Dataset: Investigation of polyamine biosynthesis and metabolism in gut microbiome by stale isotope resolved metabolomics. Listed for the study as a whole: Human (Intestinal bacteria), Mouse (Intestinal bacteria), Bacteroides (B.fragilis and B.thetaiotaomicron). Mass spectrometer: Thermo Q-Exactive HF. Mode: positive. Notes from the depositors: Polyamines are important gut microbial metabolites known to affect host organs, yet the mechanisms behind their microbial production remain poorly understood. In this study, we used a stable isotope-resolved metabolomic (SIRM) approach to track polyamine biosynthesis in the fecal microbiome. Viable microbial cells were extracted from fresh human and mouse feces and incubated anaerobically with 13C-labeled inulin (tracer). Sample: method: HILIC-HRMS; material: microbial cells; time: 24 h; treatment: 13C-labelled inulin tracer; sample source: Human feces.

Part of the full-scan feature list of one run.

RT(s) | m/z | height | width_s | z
341 | 331.2334 | 8.3e5 | 14 | -
342 | 74.0971 | 1.9e6 | 9 | -
342 | 103.1314 | 1.6e6 | 3 | -
342 | 104.0709 | 1.1e6 | 5 | -
342 | 101.0600 | 8.7e5 | 2 | -
342 | 72.0814 | 8.2e5 | 5 | -
342 | 119.0834 | 4.9e5 | 10 | -
342 | 173.1283 | 3.1e5 | 11 | -
342 | 90.0918 | 1.7e5 | 1 | -
342 | 97.0651 | 1.5e5 | 4 | -
342 | 95.0607 | 1.3e5 | 3 | -
343 | 86.0969 | 1.6e6 | 2 | -
344 | 60.0452 | 3.5e5 | 2 | -
344 | 86.0969 | 9.7e5 | 2 | -
345 | 118.0823 | 4.8e5 | 6 | -
345 | 148.0424 | 2.2e5 | 1 | -
345 | 80.0501 | 1.6e6 | 4 | -
345 | 118.0823 | 5.3e5 | 8 | -
345 | 132.0564 | 1.5e5 | 2 | -
346 | 130.0498 | 1.9e6 | 4 | -
346 | 137.0456 | 7.8e5 | 13 | -
346 | 269.0876 | 3.3e5 | 10 | -
346 | 235.1645 | 1.8e5 | 12 | -
346 | 291.0696 | 1.5e5 | 4 | -
347 | 72.0814 | 6.0e5 | 3 | -
347 | 118.0826 | 4.2e5 | 4 | 1
347 | 133.0858 | 6.9e5 | 4 | -
349 | 136.0214 | 1.3e6 | 3 | -
349 | 133.0858 | 8.3e5 | 3 | -
349 | 152.0737 | 1.1e6 | 11 | -
349 | 184.0637 | 6.3e5 | 12 | -
349 | 86.0969 | 4.7e5 | 2 | -
349 | 132.0564 | 1.6e5 | 2 | -
351 | 118.0829 | 4.4e5 | 4 | -
351 | 158.0837 | 1.6e5 | 5 | -
353 | 130.0862 | 2.1e6 | 4 | 1
353 | 136.0214 | 2.1e6 | 4 | -
353 | 261.2421 | 1.9e6 | 4 | -
353 | 225.0979 | 1.7e6 | 11 | 1
353 | 152.0737 | 1.5e6 | 5 | -
353 | 127.0727 | 1.4e6 | 4 | -
353 | 149.0637 | 1.4e6 | 4 | -
353 | 112.0507 | 1.4e6 | 3 | 1
353 | 175.0712 | 1.3e6 | 4 | 1
353 | 133.0858 | 1.3e6 | 2 | -
353 | 278.2686 | 1.1e6 | 5 | -
353 | 139.1116 | 1.1e6 | 4 | -
353 | 175.0864 | 1.0e6 | 4 | 1
353 | 157.0759 | 7.9e5 | 4 | 1
353 | 60.0452 | 7.9e5 | 12 | -
353 | 263.1731 | 7.8e5 | 4 | 2
353 | 266.1244 | 7.5e5 | 10 | 1
353 | 152.0565 | 7.4e5 | 8 | -
353 | 221.0917 | 7.3e5 | 8 | 1
353 | 146.0599 | 7.3e5 | 4 | 1
353 | 203.1389 | 6.6e5 | 9 | 1
353 | 219.0761 | 6.6e5 | 7 | 1
353 | 86.0969 | 6.2e5 | 4 | -
353 | 130.0651 | 6.1e5 | 4 | -
353 | 88.0762 | 6.1e5 | 11 | -
353 | 276.2611 | 5.9e5 | 3 | -
353 | 203.1024 | 5.0e5 | 3 | -
353 | 243.0527 | 4.8e5 | 10 | 1
353 | 148.0425 | 4.0e5 | 2 | -
353 | 144.0806 | 3.8e5 | 3 | -
353 | 163.1326 | 3.8e5 | 4 | -
353 | 166.0861 | 3.7e5 | 3 | -
353 | 206.1489 | 3.7e5 | 4 | 1
353 | 218.0922 | 3.3e5 | 5 | -
353 | 392.2871 | 3.3e5 | 2 | -
353 | 118.1227 | 3.3e5 | 2 | -
353 | 199.1803 | 3.2e5 | 4 | -
353 | 135.1015 | 3.1e5 | 4 | -
353 | 70.0658 | 2.9e5 | 9 | -
353 | 122.0812 | 2.8e5 | 7 | -
353 | 230.2475 | 2.6e5 | 18 | -
353 | 136.0616 | 2.6e5 | 1 | -
353 | 144.1017 | 2.6e5 | 6 | -
353 | 134.0632 | 2.4e5 | 6 | -
353 | 291.2161 | 2.4e5 | 4 | -
353 | 250.0506 | 2.3e5 | 34 | -
353 | 284.1350 | 2.3e5 | 20 | -
353 | 206.0667 | 2.3e5 | 3 | -
353 | 206.0892 | 2.2e5 | 3 | -
353 | 121.0859 | 2.1e5 | 3 | -
353 | 118.0529 | 2.0e5 | 7 | -
353 | 237.0866 | 2.0e5 | 12 | -
353 | 137.1323 | 1.9e5 | 4 | -
353 | 215.1639 | 1.9e5 | 3 | -
353 | 142.0862 | 1.9e5 | 2 | -
353 | 84.0813 | 1.8e5 | 6 | -
353 | 273.0027 | 1.8e5 | 6 | -
353 | 241.1541 | 1.8e5 | 6 | -
353 | 350.3258 | 1.8e5 | 5 | -
353 | 203.0812 | 1.7e5 | 5 | -
353 | 146.0811 | 1.7e5 | 2 | -
353 | 206.0943 | 1.6e5 | 5 | -
353 | 217.1067 | 1.6e5 | 4 | -
353 | 185.1283 | 1.6e5 | 2 | -
353 | 234.1081 | 1.6e5 | 11 | -
